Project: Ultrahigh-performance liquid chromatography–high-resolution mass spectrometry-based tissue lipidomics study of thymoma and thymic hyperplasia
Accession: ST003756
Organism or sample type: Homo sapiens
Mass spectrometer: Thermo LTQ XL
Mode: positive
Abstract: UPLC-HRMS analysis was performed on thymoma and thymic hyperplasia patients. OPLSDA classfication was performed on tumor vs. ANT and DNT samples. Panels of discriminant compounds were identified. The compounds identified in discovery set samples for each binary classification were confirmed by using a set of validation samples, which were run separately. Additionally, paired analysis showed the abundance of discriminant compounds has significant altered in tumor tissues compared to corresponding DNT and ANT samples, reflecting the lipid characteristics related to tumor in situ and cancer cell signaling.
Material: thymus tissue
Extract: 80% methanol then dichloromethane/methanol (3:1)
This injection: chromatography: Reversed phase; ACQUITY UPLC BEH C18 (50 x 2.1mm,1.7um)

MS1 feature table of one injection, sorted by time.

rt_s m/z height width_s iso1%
529 786.417 3.3e3 8 135
529 139.058 3.1e3 25 -
529 445.399 3.0e3 34 -
530 786.629 3.1e4 18 -
530 786.684 8.8e3 13 51
530 824.553 5.3e3 16 -
530 764.639 5.1e3 20 -
530 786.700 4.4e3 25 -
530 429.367 3.8e3 19 -
531 540.534 2.3e4 12 -
531 767.686 2.0e4 23 -
531 786.739 5.5e3 10 -
531 786.483 5.5e3 16 -
531 429.450 5.3e3 14 -
532 786.493 5.0e3 13 -
532 355.368 3.2e3 23 -
532 970.557 3.1e3 14 -
532 168.016 3.0e3 9 -
533 429.414 1.2e4 10 -
533 748.585 1.1e4 11 -
533 786.709 6.1e3 14 -
533 714.541 4.5e3 11 -
533 884.521 3.4e3 10 -
534 787.651 8.8e3 19 -
534 787.555 5.9e3 5 -
534 663.458 4.1e3 6 -
534 800.126 3.9e3 11 -
534 771.576 3.5e3 7 -
534 270.207 2.8e3 14 -
535 794.567 1.5e4 15 -
535 541.538 8.4e3 11 -
535 200.030 6.6e3 6 -
535 660.557 4.1e3 13 -
535 966.252 4.0e3 13 -
535 187.047 3.6e3 44 -
535 429.438 3.6e3 7 -
535 413.381 3.3e3 66 -
535 176.107 3.0e3 48 -
536 609.611 1.2e4 14 26
536 198.166 1.1e4 14 -
